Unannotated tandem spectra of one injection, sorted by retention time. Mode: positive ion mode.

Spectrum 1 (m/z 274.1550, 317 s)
small (<25%): 188.0962 | large (>25%): 107.0890, 113.9629, 121.1002, 133.1025, 139.0042, 154.0189, 176.0318, 197.1496, 199.1495, 215.1164, 224.1250, 225.1362, 229.0836, 233.0551, 233.1284, 235.1110, 242.1269, 243.0915, 244.1196, 247.2092, 255.1529, 255.1757, 256.1613, 259.1507, 263.1486, 272.0811, 272.1551

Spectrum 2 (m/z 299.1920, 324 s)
small (<25%): 85.0661, 86.1002, 93.0430, 93.0693, 101.0191, 109.0992, 110.0721, 111.1125, 120.0128, 124.0680, 129.0135, 147.0692, 156.0743, 161.0726, 161.1302, 181.1195, 186.1473, 192.1503, 206.1518, 247.0658, 251.2424, 254.2597, 258.3197, 263.1540, 293.1307, 297.1444, 297.2131 | large (>25%): 299.1881

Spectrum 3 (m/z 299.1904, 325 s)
large (>25%): 79.0524, 83.0815, 93.0702, 95.0854, 113.0996, 117.0742, 119.0820, 139.0561, 147.0448, 147.0730, 155.0508, 156.0750, 166.0835, 171.0723, 209.1309, 214.0804, 225.1336, 231.1719, 253.0727, 268.1479, 275.1306, 277.7047, 278.1287, 281.0786, 283.1886, 284.8482, 287.0190, 291.1303

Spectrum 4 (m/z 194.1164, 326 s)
small (<25%): 107.0589, 108.0897, 135.0420, 149.1290, 152.9396, 177.0285, 192.1393 | large (>25%): 194.1196

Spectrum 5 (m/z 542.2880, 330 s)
small (<25%): 163.1149, 164.1168, 248.1098, 442.4859, 483.2155, 485.9756, 498.4939, 506.9474, 510.4953, 525.3080, 539.3240 | large (>25%): 162.1116, 542.2864

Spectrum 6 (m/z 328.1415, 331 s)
small (<25%): 120.0764, 145.0981, 164.1105, 170.0448, 177.1518, 179.1841, 187.0709, 193.0798, 208.0972, 209.1084, 211.9794, 223.1297, 225.1293, 238.0846, 238.1089, 252.1050, 259.1292, 263.2326, 274.1414, 286.2989, 296.1328, 299.1405, 304.9982, 311.2065, 318.2039 | large (>25%): 268.1175, 298.1271, 328.1385

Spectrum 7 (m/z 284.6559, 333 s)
small (<25%): 103.0754, 141.0733, 145.0976, 147.0323, 149.1349, 153.1283, 162.0662, 163.1708, 177.0701, 195.1027, 251.1396, 259.1535 | large (>25%): 123.0799, 167.0323, 213.1196, 214.1120, 219.2093, 223.1120, 232.1246, 241.1274, 242.1252, 253.1347, 257.2491, 263.1132, 266.7679, 271.1489, 273.1401, 274.1503

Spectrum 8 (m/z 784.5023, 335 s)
small (<25%): 86.0974, 123.1178, 211.1442, 301.2090, 319.2261, 323.2038, 355.2578, 357.1683, 372.2791, 373.2642, 376.1451, 378.2281, 379.2334, 391.2747, 420.2809, 423.1879, 425.3042, 426.3217, 437.2371, 699.3533, 781.3173 | large (>25%): 279.2310, 280.2332, 371.2586, 375.1832, 405.1643, 424.3057, 429.2626

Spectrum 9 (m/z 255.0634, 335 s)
small (<25%): 130.9573, 142.0235, 146.0544, 148.1202, 153.0203, 167.0359, 173.1348, 175.0949, 181.0650, 188.1157, 195.0762, 200.1983, 204.0892, 209.9829, 219.0668, 219.2108, 221.1104, 223.1337, 237.0788, 237.1578, 240.1471, 242.1141 | large (>25%): 255.0636

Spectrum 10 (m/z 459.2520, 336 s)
small (<25%): 163.1168, 335.1911, 353.1956, 400.1807 | large (>25%): 162.1113, 459.2527

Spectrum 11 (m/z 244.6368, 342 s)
small (<25%): 83.0524, 131.0204, 133.1028, 147.1121, 154.9908, 157.0983, 159.1146, 161.0692, 168.0398, 168.0816, 169.0714, 169.8352, 170.0780, 175.0271, 183.0818, 190.0933, 196.0873, 199.1471, 206.1180, 215.1207, 233.0746, 234.8135, 235.1243, 239.0588, 239.0905 | large (>25%): 224.1238, 233.1289, 242.1339

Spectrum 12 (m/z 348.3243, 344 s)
small (<25%): 95.0895, 97.0645, 103.0933, 107.0842, 127.0352, 159.0901, 163.0366, 165.1618, 169.1036, 191.1054, 198.1273, 211.2093, 235.1656, 237.1623, 249.1395, 249.2217, 256.2609, 258.1959, 279.1982, 280.2545, 282.2167, 285.1763, 330.1707, 330.2097, 333.2019, 346.6645 | large (>25%): 346.2008, 348.3204

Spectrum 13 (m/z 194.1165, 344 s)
small (<25%): 89.0594, 99.9867, 135.0421, 136.0442, 145.9890, 149.9668, 157.0084, 170.1706, 181.0191, 188.9862 | large (>25%): 194.1142

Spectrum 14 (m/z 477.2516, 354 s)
small (<25%): 177.1348, 185.0477, 208.0749, 219.0985, 237.1400, 239.1167, 275.1588, 279.2254, 302.1268, 317.1776, 318.1761, 337.2531, 353.2072, 357.2806, 360.1624, 371.2016, 395.2297, 413.2263, 432.2537, 443.3173, 449.1970, 450.2648, 453.1716, 474.2704, 475.2666 | large (>25%): 335.1863, 431.2485, 449.2561

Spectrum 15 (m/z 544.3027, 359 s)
small (<25%): 163.1135, 199.1451, 351.2240, 397.3064, 415.3220, 450.3537, 485.2358, 498.4945, 506.3335, 507.4948, 507.9959, 541.2645, 541.3125, 542.2911, 542.3551 | large (>25%): 162.1121, 544.3073

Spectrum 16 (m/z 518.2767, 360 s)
small (<25%): 99.0810, 129.0671, 285.2297, 307.1656, 326.2038, 327.7943, 333.2612, 343.2011, 377.2156, 429.2219, 432.2564, 450.2587, 465.2440, 495.1926, 496.2778, 497.2831, 503.3309, 504.2397, 515.2675, 515.3176, 518.2767 | large (>25%): 395.2211, 413.2384, 414.2318, 431.2437, 449.2592, 467.2713, 495.2645

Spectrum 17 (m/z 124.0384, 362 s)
small (<25%): 80.0502 | large (>25%): 124.0384

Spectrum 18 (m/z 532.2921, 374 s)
small (<25%): 91.0537, 151.1122, 152.0034, 197.0975, 242.1640, 255.1727, 320.0873, 321.2051, 396.2423, 409.2052, 414.2188, 432.2531, 449.2124, 467.2691, 488.2246, 490.2488, 491.2633, 493.2211, 511.2721, 529.2683, 529.3635, 532.2859 | large (>25%): 413.2387, 431.2451, 447.2018, 449.2588, 509.2733, 510.2765

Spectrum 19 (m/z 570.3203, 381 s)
small (<25%): 163.1159, 511.2533, 512.2534 | large (>25%): 162.1116, 570.3197

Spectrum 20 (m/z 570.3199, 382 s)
small (<25%): 367.2047, 509.2693, 511.2529, 533.2963, 567.3739, 570.3249 | large (>25%): 162.1108

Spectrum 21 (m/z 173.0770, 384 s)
small (<25%): 117.0688, 119.9270, 128.1086, 130.0547, 132.0034, 148.9754, 150.0150, 150.9573, 151.0170, 155.0737, 156.0585, 163.9876, 165.0963 | large (>25%): 173.0779

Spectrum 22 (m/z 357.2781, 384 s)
small (<25%): 81.0698, 84.0790, 95.0842, 109.1006, 113.1170, 117.0695, 131.0802, 149.1298, 161.1307, 162.1373, 167.1045, 175.1445, 189.1581, 196.0116, 202.1671, 221.1410, 230.0376, 247.1722, 325.1157, 338.2388, 339.2746, 348.1543, 355.1948, 355.2222 | large (>25%): 133.0976, 147.1159, 355.2603, 357.2765

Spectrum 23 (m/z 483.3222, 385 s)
small (<25%): 83.0844, 123.1174, 147.1138, 149.0952, 162.0155, 162.1111, 173.0823, 173.1267, 184.0750, 205.0950, 209.1552, 261.2148, 279.1859, 280.2321, 281.2335, 313.2691, 319.1665, 321.2467, 385.1968, 428.2041, 432.2520, 447.3371, 449.2925, 451.3199, 466.2886, 481.2702 | large (>25%): 279.2317, 483.3229

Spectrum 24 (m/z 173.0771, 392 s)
small (<25%): 84.0834, 86.0621, 109.9680, 122.0169, 130.9914, 132.0002, 140.9515, 148.9978, 150.0169, 154.0505, 154.9263, 156.9605, 159.9541 | large (>25%): 173.0752

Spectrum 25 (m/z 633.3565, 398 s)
small (<25%): 85.0267, 130.0826, 149.1357, 153.0929, 159.1197, 164.0379, 175.1498, 183.0611, 203.1198, 217.1548, 269.9980, 273.1397, 299.1407, 301.2973, 319.2970, 357.2753, 411.2525, 420.1347, 431.2504, 471.7064, 481.0850, 504.3059, 519.2106, 538.5461, 559.3936, 631.3892 | large (>25%): 318.2964, 633.3559

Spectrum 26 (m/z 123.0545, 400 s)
small (<25%): 78.0337, 79.0535, 88.0237, 104.0054, 113.9659 | large (>25%): 123.0525

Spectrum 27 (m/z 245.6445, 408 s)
small (<25%): 96.0869, 124.0837, 133.0974, 177.0666, 181.0496, 185.0879, 215.1769, 219.0699, 225.7704, 227.1586, 231.0899, 233.0087, 233.0984, 235.0819 | large (>25%): 95.0862, 135.1133, 144.0605, 150.0723, 177.0812, 205.1672, 217.1928, 224.1284, 225.1320, 229.1051, 233.1296, 234.1320, 243.0738

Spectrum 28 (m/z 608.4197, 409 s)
small (<25%): 93.0668, 107.0852, 135.1179, 147.1149, 149.1340, 161.1271, 184.0781, 243.2104, 251.1957, 279.2306, 300.2718, 311.1746, 394.2695, 410.7543, 427.2848, 429.2291, 431.2495, 433.2451, 447.2563, 488.1313, 590.4009, 605.3580, 606.4162 | large (>25%): 357.2790, 395.2287, 413.2330, 449.2597, 608.4188

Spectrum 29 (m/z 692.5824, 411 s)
small (<25%): 252.2670, 283.2826, 301.2923 | large (>25%): 282.2782, 300.2894

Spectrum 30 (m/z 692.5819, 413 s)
small (<25%): 252.2684, 283.2821, 301.2935 | large (>25%): 282.2779, 300.2890

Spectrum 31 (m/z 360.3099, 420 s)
small (<25%): 97.1023, 137.0547, 137.1303, 138.0621, 139.1106, 144.0081, 161.0583, 163.1443, 195.1335, 212.1572, 254.2772, 258.8502, 264.2676, 265.2494, 265.2766, 282.2831, 283.2928, 300.2845, 301.2938, 325.2948, 329.1007, 338.1401, 340.2691, 342.2966, 345.2658, 353.0887, 358.2725 | large (>25%): 360.3123

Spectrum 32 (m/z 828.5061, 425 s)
small (<25%): 137.0999, 159.1135, 266.2918, 284.2884, 297.1202, 300.2633, 307.2638, 337.2746, 347.2647, 358.2932, 361.3008, 364.2647, 373.1890, 433.1920, 435.1762, 441.1457, 441.2790, 443.3536, 502.2959, 575.1612, 691.3865, 714.4047, 768.4247, 825.4354, 825.5103 | large (>25%): 299.2568, 302.3047, 440.2776

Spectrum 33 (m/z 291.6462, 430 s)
small (<25%): 87.0993, 112.9928, 129.0675, 158.0383, 162.9473, 166.0624, 180.9583, 181.0233, 182.0188, 185.0649, 191.1161, 198.9684, 203.1510, 205.9393, 215.0604, 216.9771, 222.0645, 241.1006, 242.1073, 253.1068, 256.1024, 283.1377 | large (>25%): 86.0966, 104.1081, 125.0002, 184.0737, 240.0992

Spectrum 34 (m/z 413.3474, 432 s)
small (<25%): 95.0781, 116.0650, 121.0967, 125.0614, 158.0889, 159.0259, 175.1170, 175.1485, 204.7706, 207.1159, 213.0911, 220.9768, 279.1928, 307.1933, 319.2727, 330.0411, 330.1824, 331.1332, 333.2020, 348.2551, 351.6913, 354.3080, 357.1184, 379.1912 | large (>25%): 329.2451, 330.2481, 347.2530, 413.3511

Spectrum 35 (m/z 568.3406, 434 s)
small (<25%): 78.1119, 93.0705, 95.0513, 115.0549, 115.0757, 124.9962, 146.9822, 149.1344, 185.0760, 187.8362, 221.1492, 247.0591, 268.1447, 315.1981, 332.2155, 361.2758, 385.2703, 421.2571, 468.2052, 485.1356, 507.2453, 550.3154, 565.3461, 565.3859, 566.3162, 566.3705 | large (>25%): 184.0718, 568.3420

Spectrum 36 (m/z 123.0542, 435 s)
small (<25%): 104.0086, 111.0405, 113.9637, 115.9626, 117.9619 | large (>25%): 123.0563

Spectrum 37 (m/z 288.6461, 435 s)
small (<25%): 104.1048, 111.0797, 125.0003, 136.9268, 160.1514, 166.0242, 169.0275, 184.0501, 185.0663, 192.9949, 194.1618, 197.0709, 198.0873, 245.1083, 252.9560, 255.9821, 265.9730, 267.1599, 268.1519, 270.0199, 274.0164, 279.1712, 279.7525, 280.1303 | large (>25%): 184.0709, 237.9916, 240.0953, 287.1331

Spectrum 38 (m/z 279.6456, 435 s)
small (<25%): 86.0961, 119.9177, 124.9981, 135.9244, 139.0316, 158.0387, 162.9475, 166.0585, 167.0453, 170.0238, 172.9545, 181.0230, 210.9665, 226.0121, 228.9724, 235.0609, 240.1037, 241.0975, 250.0993, 256.1179, 258.0390 | large (>25%): 81.0686, 104.1078, 136.9290, 184.0729, 198.9657, 213.9609

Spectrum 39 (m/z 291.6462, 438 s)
large (>25%): 104.1058, 111.1113, 117.0681, 118.0864, 118.9199, 125.0033, 136.9305, 143.1037, 162.9470, 167.0445, 171.1376, 180.9582, 184.0717, 197.1116, 198.9729, 202.0434, 216.9747, 220.1745, 231.0127, 235.0281, 240.0987, 242.8738, 245.0729, 250.9348, 259.1233, 280.1677, 280.9209, 286.0232

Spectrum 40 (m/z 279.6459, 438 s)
large (>25%): 83.0836, 100.0746, 104.1111, 109.0974, 119.0877, 124.9974, 141.1290, 160.9661, 167.0448, 174.8997, 181.9649, 184.8734, 192.9575, 198.9740, 207.0967, 213.9531, 219.8737, 223.1682, 226.0981, 245.1033, 252.1311, 252.2611, 257.9019, 264.2885, 269.1583, 274.1061, 278.1017, 278.1396

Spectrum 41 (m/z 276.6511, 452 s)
large (>25%): 83.0858, 97.1006, 104.1103, 107.0616, 112.9920, 135.9214, 156.0097, 158.0404, 163.9362, 165.1661, 184.0653, 190.9632, 193.0456, 198.9642, 203.0404, 207.0712, 214.9370, 215.9405, 221.2363, 228.9745, 237.0006, 249.1401, 254.9970, 256.0073, 257.7581, 258.1476, 268.1467, 273.9698

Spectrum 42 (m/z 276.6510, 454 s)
large (>25%): 85.0963, 97.0990, 99.0786, 104.1033, 123.1167, 124.9959, 136.9222, 137.1334, 151.1443, 155.0330, 182.0916, 184.0720, 192.9432, 197.0791, 208.9272, 209.0868, 214.9379, 218.8912, 226.0142, 240.1031, 244.1355, 255.9997, 261.1416, 269.9764, 275.1322

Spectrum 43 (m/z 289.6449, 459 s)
small (<25%): 95.0869, 122.1062, 125.0003, 136.1236, 136.9297, 146.9961, 151.0203, 166.0258, 167.0168, 180.9650, 185.0727, 186.0512, 188.9180, 190.9980, 221.9852, 237.9911, 238.0126, 241.1010, 246.1304, 256.0004, 263.0053, 270.0126, 273.1216, 275.0288, 277.1513, 281.1563 | large (>25%): 214.9381, 240.0980

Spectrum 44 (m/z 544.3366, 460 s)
small (<25%): 86.0973, 104.1093, 125.0022, 129.0535, 135.1150, 164.9929, 171.1153, 233.0892, 319.1949, 339.2917, 340.2956, 391.2790, 400.2812, 473.1897, 482.7574, 485.3068, 486.2641, 486.2911, 507.5049, 509.9924, 521.2832, 541.3323, 542.2954, 542.3968 | large (>25%): 146.9797, 184.0716, 485.2615, 544.3404

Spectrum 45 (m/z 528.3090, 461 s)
small (<25%): 83.0832, 95.0812, 121.1002, 136.0645, 197.0794, 205.1600, 223.1364, 240.2276, 251.1570, 271.1585, 340.2989, 367.3286, 377.2755, 388.2904, 390.3069, 426.3264, 474.3821, 510.3105, 522.3565, 526.3005 | large (>25%): 337.2683, 339.2903, 387.2969, 389.3019, 439.2311, 440.3083, 491.2849, 528.3109

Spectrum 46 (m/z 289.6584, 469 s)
small (<25%): 79.0562, 86.0992, 118.9201, 135.1165, 168.1965, 196.9282, 199.9394, 206.9284, 213.0349, 217.0964, 223.9979, 252.9520, 258.0174, 258.1207, 268.9972, 275.9235, 276.1545, 279.1319, 281.1362, 285.0139, 288.1375 | large (>25%): 184.0720, 214.9431, 240.0977, 255.9974, 256.0220, 277.1400, 280.1334

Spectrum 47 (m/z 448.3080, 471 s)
small (<25%): 83.0877, 88.0205, 179.0390, 192.0649, 210.0766, 313.2765 | large (>25%): 134.0261, 448.3092

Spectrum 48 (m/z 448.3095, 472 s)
small (<25%): 85.0644, 88.0211, 88.0411, 136.0271, 179.0394, 210.0782, 288.1822, 313.2734, 349.3025, 445.2647, 446.3459 | large (>25%): 134.0254, 448.3092

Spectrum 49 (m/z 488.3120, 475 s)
small (<25%): 109.0976, 136.9301, 137.1303, 145.9954, 154.9402, 167.1034, 173.0206, 176.9887, 223.1659, 261.2136, 307.2637, 313.2690, 314.2770, 327.2871, 363.2881, 365.3014, 425.2419, 427.2547, 444.2531, 446.2727, 448.2490, 461.2372, 479.2462 | large (>25%): 443.2500, 445.2656, 447.2477, 486.2913, 488.3136

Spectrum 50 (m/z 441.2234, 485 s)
small (<25%): 105.0682, 123.1206, 137.1307, 149.0907, 150.1343, 172.9098, 185.1231, 211.1470, 215.0191, 252.0635, 266.2844, 267.2797, 283.1585, 286.1850, 312.0424, 339.2171, 340.2161, 375.2848, 378.2357, 391.2716, 402.1269, 402.1996, 415.8503, 420.2058, 426.3080, 438.3059, 439.3059 | large (>25%): 441.2185

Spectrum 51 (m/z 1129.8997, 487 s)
small (<25%): 163.1476, 209.1513, 323.2700, 341.2815, 360.2967, 735.5934, 754.6088, 755.6105 | large (>25%): 359.2935, 753.6028

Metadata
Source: Mus musculus
Mass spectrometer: maXis
Method: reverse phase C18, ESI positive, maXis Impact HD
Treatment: high-fat diet
Material: feces
Antibiotics: none
Strain: C57Bl/6
Time: 6 months
Genotype: wild type
Extract: ethanol-water (9:1)
Health: NASH, obesity
Title: Steatohepatitis progresses to cancer via immunosuppression of HCC directed CD8+ T cells
